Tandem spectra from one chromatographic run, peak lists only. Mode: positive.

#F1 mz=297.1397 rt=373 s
LOW (up to 10%): [171.0214 / 173.0772 / 234.0394 / 233.0220 / 137.0685 / 232.9847]
MID (10 to 50%): [113.0710 / 215.0110 / 214.9730 / 228.0194 / 224.0879 / 219.0826 / 183.0618]
HIGH (over 50%): [201.0718]

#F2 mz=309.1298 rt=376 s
LOW (up to 10%): [203.8967 / 238.9161 / 243.9216 / 59.0495 / 80.9478 / 90.0302 / 238.9772]
MID (10 to 50%): [220.9059 / 221.9067 / 202.8956 / 137.0686]
HIGH (over 50%): [309.1309]

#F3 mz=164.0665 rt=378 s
LOW (up to 10%): [141.0508 / 149.0121 / 105.0335 / 121.9579]
MID (10 to 50%): [118.0349 / 82.0138 / 123.0403 / 115.0866]
HIGH (over 50%): [100.0243]

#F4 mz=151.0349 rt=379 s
MID (10 to 50%): [108.0562 / 113.0711 / 100.0243 / 96.0206 / 111.0204 / 88.0043 / 97.0095 / 119.0365 / 115.9641 / 105.0262 / 117.0615 / 87.0041]
HIGH (over 50%): [119.0636 / 128.0192]

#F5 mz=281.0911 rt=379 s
MID (10 to 50%): [199.0389 / 84.9597 / 240.0654 / 235.0600]
HIGH (over 50%): [217.0495]

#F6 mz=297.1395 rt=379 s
LOW (up to 10%): [233.0220 / 137.0687 / 219.0833 / 173.0774 / 183.0620 / 171.0211]
MID (10 to 50%): [113.0710 / 215.0108 / 214.9735 / 228.0198 / 224.0886 / 232.9853 / 234.0400]
HIGH (over 50%): [201.0720]

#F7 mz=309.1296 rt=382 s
LOW (up to 10%): [243.9223 / 113.0714 / 239.9187 / 80.9481 / 203.8969 / 132.0034 / 87.9834 / 123.0246]
MID (10 to 50%): [220.9061 / 221.9060 / 137.0688 / 202.8955 / 238.9171]
HIGH (over 50%): [309.1309]

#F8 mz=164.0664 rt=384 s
LOW (up to 10%): [115.0866 / 105.0336 / 141.0508 / 149.0122 / 121.9578]
MID (10 to 50%): [118.0349 / 82.0138 / 123.0403]
HIGH (over 50%): [100.0243]

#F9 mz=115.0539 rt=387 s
MID (10 to 50%): [56.0498]
HIGH (over 50%): [58.0654 / 87.0916]

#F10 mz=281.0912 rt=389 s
MID (10 to 50%): [199.0389 / 84.9597 / 235.0600 / 240.0654]
HIGH (over 50%): [217.0495]

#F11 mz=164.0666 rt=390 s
LOW (up to 10%): [115.0867 / 105.0334 / 141.0509]
MID (10 to 50%): [118.0349 / 82.0138 / 123.0402]
HIGH (over 50%): [100.0243]

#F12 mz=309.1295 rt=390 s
LOW (up to 10%): [113.0710 / 243.9223 / 203.8957 / 239.9166 / 222.9053 / 216.0432 / 106.9085 / 80.9479]
MID (10 to 50%): [221.9063 / 202.8955 / 238.9171 / 137.0686]
HIGH (over 50%): [309.1307 / 220.9060]

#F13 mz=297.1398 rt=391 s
LOW (up to 10%): [171.0220 / 228.0203 / 183.0615 / 232.9846 / 187.0176 / 224.0873 / 234.0397 / 173.0775]
MID (10 to 50%): [215.0111 / 113.0709 / 214.9744 / 233.0207 / 219.0823]
HIGH (over 50%): [201.0719]

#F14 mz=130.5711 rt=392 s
LOW (up to 10%): [115.9641 / 98.0135 / 119.0635 / 100.0242 / 110.0200 / 108.0565 / 86.0064]
MID (10 to 50%): [97.0095 / 88.0042 / 96.0093 / 112.9667 / 113.0709]
HIGH (over 50%): [87.0040 / 113.9637]

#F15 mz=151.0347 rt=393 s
LOW (up to 10%): [105.0260 / 118.0350 / 119.0367]
MID (10 to 50%): [108.0562 / 113.0710 / 88.0042 / 128.0192 / 111.0203 / 100.0244 / 97.0096 / 96.0206 / 87.0041 / 115.9638]
HIGH (over 50%): [119.0635]

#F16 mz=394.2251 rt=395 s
LOW (up to 10%): [219.0901 / 250.1109]
MID (10 to 50%): [257.1062 / 261.1003 / 275.1161 / 203.0585 / 335.1903 / 185.0482 / 311.1529]
HIGH (over 50%): [371.2105 / 353.1998 / 227.0954 / 243.0902 / 245.1059]

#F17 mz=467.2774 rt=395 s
LOW (up to 10%): [335.1891 / 385.1779]
MID (10 to 50%): [243.0899 / 245.1056 / 227.0955 / 257.1061 / 261.1001 / 394.2272 / 275.1169]
HIGH (over 50%): [371.2100 / 353.1993]

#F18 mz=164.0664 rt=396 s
LOW (up to 10%): [115.0865 / 105.0334 / 141.0508 / 149.0123]
MID (10 to 50%): [118.0348 / 82.0137 / 123.0402]
HIGH (over 50%): [100.0243]

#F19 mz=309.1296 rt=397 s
LOW (up to 10%): [238.9168 / 239.9179 / 243.9228 / 203.8963 / 225.9118 / 210.9231 / 282.1357 / 252.2539 / 132.0775]
MID (10 to 50%): [220.9062 / 221.9057 / 202.8957 / 137.0690]
HIGH (over 50%): [309.1306]

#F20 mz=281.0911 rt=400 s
MID (10 to 50%): [199.0387 / 84.9596 / 240.0653 / 235.0597]
HIGH (over 50%): [217.0494]

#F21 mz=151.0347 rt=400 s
LOW (up to 10%): [115.9641 / 117.0615]
MID (10 to 50%): [128.0191 / 113.0709 / 111.0202 / 88.0041 / 97.0095 / 100.0243 / 87.0040 / 96.0206 / 105.0260 / 113.9639]
HIGH (over 50%): [119.0635 / 108.0562]

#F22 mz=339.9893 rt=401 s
LOW (up to 10%): [316.9733 / 298.9649 / 225.0037 / 202.8966 / 238.9156 / 137.0687]
MID (10 to 50%): [220.9060 / 299.0627 / 286.9665 / 181.0117 / 288.9801]
HIGH (over 50%): [300.0615 / 301.0595]

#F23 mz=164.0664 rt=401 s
LOW (up to 10%): [149.0119 / 141.0506 / 105.0334]
MID (10 to 50%): [118.0348 / 123.0402 / 115.0865 / 82.0137]
HIGH (over 50%): [100.0242]

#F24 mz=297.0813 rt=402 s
LOW (up to 10%): [224.0878 / 214.9747 / 173.0770 / 274.0247]
MID (10 to 50%): [283.0300 / 215.0110 / 113.0709 / 281.0507 / 171.0215 / 228.0196 / 233.0209 / 187.0170 / 219.0821]
HIGH (over 50%): [201.0718]

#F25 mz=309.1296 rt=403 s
LOW (up to 10%): [238.9170 / 243.9213 / 113.0710 / 203.8962 / 246.0302 / 167.1878 / 281.9602 / 80.9476 / 76.0374]
MID (10 to 50%): [220.9055 / 221.9067 / 202.8955 / 137.0685]
HIGH (over 50%): [309.1306]

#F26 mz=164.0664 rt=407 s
LOW (up to 10%): [105.0333 / 141.0506 / 149.0120]
MID (10 to 50%): [118.0348 / 82.0137 / 123.0402 / 115.0865]
HIGH (over 50%): [100.0242]

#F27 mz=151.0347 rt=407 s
LOW (up to 10%): [110.0198 / 115.9641 / 138.9794 / 113.9638]
MID (10 to 50%): [111.0201 / 108.0561 / 113.0708 / 88.0042 / 128.0191 / 100.0242 / 97.0095 / 87.0039 / 96.0205]
HIGH (over 50%): [119.0634]

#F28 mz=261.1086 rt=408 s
MID (10 to 50%): [113.0711 / 173.0235 / 201.0713 / 90.9769 / 188.0240 / 135.0204 / 118.0188 / 115.0851]
HIGH (over 50%): [261.1084]

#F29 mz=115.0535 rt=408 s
MID (10 to 50%): [56.0498]
HIGH (over 50%): [58.0654 / 87.0916]

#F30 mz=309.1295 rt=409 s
LOW (up to 10%): [238.9158 / 113.0709 / 203.8953 / 243.9223 / 141.0243]
MID (10 to 50%): [220.9057 / 221.9064 / 202.8955 / 137.0684]
HIGH (over 50%): [309.1310]

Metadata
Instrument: Q Exactive
Study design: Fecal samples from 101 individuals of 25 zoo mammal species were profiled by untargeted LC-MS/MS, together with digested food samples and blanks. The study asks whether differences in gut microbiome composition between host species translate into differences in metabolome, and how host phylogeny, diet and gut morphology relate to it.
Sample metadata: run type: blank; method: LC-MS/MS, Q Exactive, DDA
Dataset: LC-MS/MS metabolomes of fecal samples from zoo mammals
